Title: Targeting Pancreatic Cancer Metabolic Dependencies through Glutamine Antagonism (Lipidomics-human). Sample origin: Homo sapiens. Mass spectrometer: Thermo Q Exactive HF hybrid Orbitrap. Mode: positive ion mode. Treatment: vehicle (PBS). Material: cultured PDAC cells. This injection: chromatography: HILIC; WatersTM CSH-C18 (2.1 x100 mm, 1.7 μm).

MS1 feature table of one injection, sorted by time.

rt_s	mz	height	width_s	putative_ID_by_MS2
9	86.0971	1.9e6	9
9	90.0920	1.5e6	8
11	96.0449	1.9e5	13
13	171.1491	1.2e6	15
15	151.0966	2.3e5	17
25	114.0916	9.3e5	90
35	128.9537	7.1e5	126
65	168.0690	2.6e5	64
68	74.0720	3.6e5	104
74	146.9803	1.5e6	138
75	144.9822	3.2e6	142
84	125.0712	2.2e5	140
100	74.0972	7.7e5	73
100	123.0406	3.4e5	128
101	102.1282	4.5e5	128
118	162.9845	4.3e5	125
127	203.2231	4.0e5	113
127	97.9919	3.1e5	124
127	164.9814	2.3e5	125
135	234.0769	7.5e5	7
135	250.0508	2.3e5	7
140	339.2890	1.1e6	10	C21H40O4 [M+H-H2O]+
140	184.0732	6.0e5	4
141	311.2576	3.6e5	13
141	313.2732	3.3e5	11
141	603.5333	2.6e5	16
141	605.5495	1.8e5	11
141	129.0542	1.8e5	6
143	566.5498	4.1e5	13
143	577.5179	2.6e5	13
143	610.5391	2.1e5	11
143	575.5025	2.0e5	14
144	720.5891	1.5e6	27
144	538.5186	6.4e5	10
144	663.4519	1.9e5	12
146	814.6304	3.6e5	26
146	774.6358	3.0e5	26
146	654.3306	2.3e5	17
146	789.6172	2.3e5	27
148	760.5839	1.1e7	26	PC 34:1, C42H82NO8P [M+H]+
148	786.5996	6.5e6	26	PC 36:2, C44H84NO8P [M+H]+
148	746.6046	2.5e6	26
148	744.5886	8.3e5	27
148	784.5836	6.6e5	26
148	772.6195	4.4e5	26
148	708.5434	3.2e5	28
148	772.5839	2.5e5	24
150	388.3415	4.9e6	16
150	83.0498	5.6e5	23
150	391.2834	5.3e5	17
150	716.5571	3.5e5	26
150	437.4093	2.9e5	19
150	453.4041	2.5e5	17
150	121.5006	2.2e5	5
150	770.6041	1.8e5	24
152	371.3151	3.6e7	17	Di(2-ethylhexyl) adipate, C22H42O4 [M+H]+
152	758.5685	7.3e6	26
152	366.3726	3.8e6	21
152	718.5734	3.6e6	26	PC O-32:1, C40H80NO7P [M+H]+
152	416.3727	2.4e6	16
152	259.1901	1.7e6	21	C14H27O4+
152	364.3568	1.5e6	18
152	101.0601	1.2e6	23
152	129.0546	1.1e6	21
152	678.5052	8.6e5	26
152	440.3151	5.3e5	17
152	241.1795	4.2e5	17
152	746.5689	3.9e5	27
152	504.3363	3.5e5	19
152	105.0700	3.4e5	7
152	387.2785	3.1e5	20
152	256.8501	2.1e5	23
152	409.3781	1.9e5	17
152	124.9999	1.8e5	28
153	732.5529	1.2e7	26
153	706.5370	3.0e6	26	PC 30:0, C38H76NO8P [M+H]+
153	730.5369	2.0e6	26
153	184.0732	2.0e6	26	C5H15NO4P+
153	362.3412	1.8e6	20
153	452.3208	1.5e6	16
153	111.0443	6.1e5	24
153	718.5372	4.0e5	31
153	425.3728	3.9e5	20
153	716.5215	3.0e5	28
153	748.6118	2.8e5	26
153	449.2647	2.4e5	27
153	756.5525	2.2e5	26
153	77.7337	2.2e5	22
153	808.5828	1.9e5	22
155	338.3412	1.1e7	21
155	354.3361	1.8e6	19	C22H44NO2+
155	350.3048	1.2e6	18
155	300.1982	1.1e6	18
155	121.4987	2.7e5	19
155	384.7716	2.2e5	19
155	174.0861	1.8e5	14
157	174.1276	1.9e7	22	2,2,4-Trimethyl-1,2-dihydroquinoline, C12H15N [M+H]+
157	326.3049	4.8e6	19
157	284.2944	4.3e6	17
157	312.3256	2.7e6	19
157	704.5212	2.3e6	24
157	393.2852	2.3e6	17
157	310.3099	1.6e6	21
157	692.5576	1.5e6	26
157	376.2586	1.3e6	17
157	306.2787	1.1e6	20	C20H36NO+
157	308.2943	1.0e6	18
157	352.3203	9.8e5	19
157	360.3254	7.9e5	19
157	371.2479	7.7e5	19
157	347.2476	6.6e5	21
157	405.2893	4.8e5	18
157	744.5531	4.5e5	34
157	690.5417	3.8e5	28
157	391.3407	3.5e5	22
157	397.3781	3.4e5	18
157	320.2579	3.0e5	19
157	279.1587	3.0e5	19
157	298.3102	2.9e5	19
157	121.4560	2.4e5	12
157	295.2263	2.3e5	19
157	336.3253	2.3e5	23
157	223.0635	2.1e5	19
159	328.3206	6.6e6	22
159	348.2891	8.1e5	19
159	293.1904	5.7e5	17
159	282.2786	5.3e5	23
159	369.3469	3.6e5	17
159	340.2841	3.6e5	17
159	132.0808	2.0e5	21
160	279.2315	9.0e5	14
160	270.2788	5.9e5	17
160	147.0650	5.4e5	26
160	286.2372	3.9e5	16
160	134.0964	3.9e5	20
160	277.2159	3.1e5	14
162	272.2004	5.2e5	20
162	256.2632	5.0e5	20
162	416.2269	2.7e5	16
162	408.3673	2.7e5	22
162	314.3048	2.6e5	22
162	401.3408	2.2e5	19
162	307.2820	2.1e5	20
162	298.2739	1.8e5	20
164	387.1797	2.4e7	19
164	149.0233	1.6e7	13
164	331.2164	1.3e7	21
164	300.2894	1.3e7	20
164	404.2063	9.2e6	15	C22H30NO6+
164	177.0545	5.6e6	13
164	432.2374	3.9e6	15
164	105.0702	3.7e6	19
164	267.1224	2.3e6	15	C14H19O5+
164	223.0963	1.6e6	13
164	121.0649	1.4e6	17
164	190.0498	1.2e6	13
164	307.2164	1.1e6	19
164	272.2580	1.0e6	15
164	316.1362	9.6e5	20
164	118.0653	7.3e5	19
164	119.0492	7.0e5	19
164	703.5734	5.7e5	37
164	91.0548	5.5e5	21
164	277.7116	4.2e5	20
164	281.1017	3.1e5	15
164	369.1690	3.1e5	17
164	258.2060	3.0e5	17
164	121.4999	2.5e5	21
164	77.7569	2.4e5	10
164	77.7344	2.3e5	15
164	304.2630	2.1e5	23
164	121.0286	2.0e5	13
164	413.1753	1.9e5	17
164	430.2017	1.8e5	20
164	119.0857	1.8e5	20
166	243.1828	4.2e6	20
166	288.1049	3.8e6	18
166	316.2115	2.2e6	16
166	309.1957	7.6e5	17
166	232.1695	4.3e5	15
166	178.1120	2.7e5	16
166	272.1273	2.4e5	17
166	210.1349	2.1e5	10
166	384.2951	2.1e5	12
167	177.1135	3.5e5	12
167	121.4548	2.6e5	27
169	256.1693	6.1e5	16
169	206.0667	5.6e5	13
169	309.2268	4.0e5	14
169	77.7562	2.2e5	24
169	330.1153	2.2e5	18
170	300.1592	1.7e7	17
170	116.0531	6.2e5	17
170	213.0910	6.2e5	17
170	335.2113	2.5e5	21
170	480.3074	2.2e5	20
172	295.1803	1.7e6	18	C19H23N2O+
172	199.1804	1.1e6	14	C11H23N2O+
172	243.1273	3.7e5	12
172	228.1957	3.4e5	26
172	121.4972	1.8e5	14
174	258.1486	7.1e5	19
174	358.9792	2.1e5	31
174	121.4531	1.8e5	10
175	225.1959	1.1e7	16	Dicyclohexylurea, C13H24N2O [M+H]+
175	229.1368	1.4e6	12	C11H21N2OS+
175	187.1263	9.5e5	12
175	202.1226	6.4e5	14
175	522.3542	6.4e5	21
175	351.1553	4.4e5	20
175	304.1803	3.7e5	18
177	88.0221	1.1e6	18
177	496.3387	6.7e5	21
177	220.0459	5.0e5	12
177	251.1850	4.2e5	13
177	178.0354	3.6e5	12
177	494.3230	3.4e5	21
177	213.2147	2.2e5	15
177	438.2967	1.8e5	16
178	482.3592	3.0e5	19
178	194.1176	3.0e5	14
179	196.1444	3.3e5	11
179	224.0197	2.7e5	12
180	213.1596	3.3e7	12	C11H21N2O2+
180	171.1491	1.9e7	13
180	222.1124	1.1e6	12	C12H16NO3+
180	88.0763	9.3e5	15
180	215.0960	4.2e5	10
182	217.1004	5.3e5	12
182	282.0726	4.3e5	13
182	130.0322	3.3e5	18
183	324.0830	5.0e5	13
183	236.0738	4.0e5	10
183	213.1032	2.7e5	9
183	240.0808	2.0e5	10
183	175.0900	1.9e5	9
184	244.1905	3.6e5	10
186	233.1106	1.8e6	17
186	226.1800	9.2e5	9
187	221.0742	6.1e6	14	2-(4-Morpholinyl)benzothiazole, C11H12N2OS [M+H]+
187	251.9809	4.2e5	51
187	359.9871	2.6e5	37
188	182.0813	2.5e5	10
188	193.1435	2.3e5	10
191	201.1233	1.2e6	8	C9H17N2O3+
191	179.0637	9.1e5	15
191	135.1016	6.0e5	8
191	256.0965	2.0e5	12
192	142.0976	4.3e5	8
192	344.2273	3.7e5	9
192	187.1078	2.9e5	8
192	184.1082	2.8e5	6
192	172.1332	2.2e5	12
193	157.1336	3.5e6	9	C8H17N2O+
193	156.1384	9.1e5	11
193	262.1647	2.5e5	8
195	283.1749	1.4e6	9
195	300.2014	1.3e6	9	C12H30NO7+
195	159.1128	1.0e6	11	C7H15N2O2+
195	215.1390	5.3e5	9
196	256.1753	8.3e5	7
196	194.1176	6.1e5	11
196	176.0740	5.3e5	7
196	282.1367	4.3e5	9
196	107.0495	2.7e5	10
196	166.0864	2.3e5	10
196	162.0914	2.0e5	9
198	239.1486	5.6e6	9
198	302.1960	4.1e6	7
198	239.1394	9.1e5	13
198	187.1441	4.3e5	9
198	238.1073	4.0e5	6
198	204.1231	3.6e5	7
198	158.1176	2.5e5	7
198	120.0810	2.2e5	7
199	192.1594	1.7e6	17
201	195.1227	1.4e6	20
201	114.0917	1.1e6	46
201	173.0744	6.9e5	14
203	258.1487	1.1e6	19
203	300.9919	2.9e5	23
203	247.1664	2.4e5	35
205	117.1026	8.8e5	16
207	165.0482	5.5e5	12
210	100.0762	5.0e5	63
210	215.0702	2.6e5	14
211	143.1180	1.9e6	15
211	145.0972	6.8e5	19
211	142.0864	5.8e5	18
211	124.0871	4.9e5	68
211	298.3465	4.0e5	34
215	152.0165	7.0e5	13
215	195.0587	3.7e5	14
218	236.0916	2.2e5	36
219	181.0260	1.3e6	16
224	167.9936	1.1e6	13
224	125.0711	2.7e5	70
228	168.0689	2.5e5	5
237	151.0325	8.4e5	15
237	151.0965	3.1e5	27
237	130.1591	2.8e5	140
240	175.1078	1.9e5	22
243	206.1387	2.3e5	25
243	133.0973	1.8e5	19
246	130.0864	2.5e5	31
255	131.0816	4.0e6	19
255	88.0763	2.4e6	19
257	159.1128	7.9e5	23
258	89.0715	1.8e6	19
259	72.0451	2.3e5	18
262	79.0219	3.5e5	16
266	123.0555	1.5e7	17
272	284.3308	5.2e5	50
277	167.0927	3.3e6	23
278	152.0498	1.9e5	26
280	148.0427	4.0e5	28
286	176.0376	4.0e5	56
289	180.0446	2.5e5	53
293	130.0864	8.7e5	20
296	148.0968	4.9e5	19
300	202.1801	3.7e6	31
307	226.0531	1.9e5	23
308	128.9536	4.5e5	186
312	170.0811	1.1e7	19
312	152.0706	2.0e6	19
314	134.0601	4.4e5	17
318	271.0745	1.3e6	27
321	150.0550	1.6e6	19
321	168.0656	1.5e6	19
321	223.9496	3.9e5	102
335	232.1542	3.6e6	26	CAR 4:0, C11H21NO4 [M+H]+
343	294.2536	3.2e5	47
343	247.1663	1.9e5	99
345	252.2432	3.7e5	35
348	268.0221	3.3e5	9
351	268.1038	8.4e7	22
351	136.0617	1.1e7	23
353	269.1022	9.4e5	21
353	92.0375	6.9e5	582
353	372.0769	3.5e5	22
354	268.1832	6.8e5	18
354	479.1906	2.0e5	23
356	134.0271	3.1e6	20
356	138.0341	1.9e6	20
356	88.0221	1.3e6	20
358	144.9822	4.8e6	246
358	91.0259	7.7e5	20
358	104.1074	4.8e5	270
358	197.0597	3.9e5	53
361	268.0273	3.1e5	12
365	220.1178	1.1e7	21	pantothenic acid, C9H17NO5 [M+H]+
365	150.1125	1.4e6	18
365	171.1491	4.4e5	32
365	202.1073	3.8e5	21
369	242.0997	6.7e5	17
372	174.0761	6.2e5	19
372	185.1107	5.8e5	31
372	160.0968	2.0e5	23
373	114.0553	2.1e5	30
382	132.0657	4.8e5	18
383	90.0556	5.1e5	19
389	166.0724	3.7e5	18
390	192.0867	3.3e5	18
391	218.1386	2.9e6	20
391	114.0665	9.9e5	23
394	156.0656	2.0e5	18
398	241.1544	3.3e5	20
400	215.1389	4.3e5	20
401	113.0349	4.8e5	17
406	234.0768	3.2e6	26
406	120.0576	4.1e5	7
406	166.0494	3.5e5	10
407	171.1127	1.4e6	358	C8H15N2O2+
407	149.0234	6.7e5	18
407	162.0761	4.0e5	20
407	229.1545	2.5e5	17
407	190.1074	2.4e5	232
408	120.1047	7.4e5	5
408	166.1244	7.0e5	13
408	120.0565	3.9e5	4
408	166.0464	3.7e5	4
410	176.1562	1.8e5	18
411	131.0492	6.8e5	14
411	91.0548	5.4e5	17
411	107.0495	4.6e5	17
413	166.0862	8.1e7	16
413	120.0810	7.3e7	17
413	103.0547	5.7e6	16
413	118.0654	2.5e6	16
413	111.0814	1.5e6	17
413	144.0808	9.9e5	16
413	190.0862	2.9e5	17
413	121.4645	1.8e5	5
413	121.5088	1.8e5	9
414	176.1134	2.3e7	16
414	129.1047	1.8e7	16
414	212.0950	1.6e7	107
414	175.1101	1.7e6	14
414	128.1014	1.1e6	16
414	149.0597	6.7e5	17
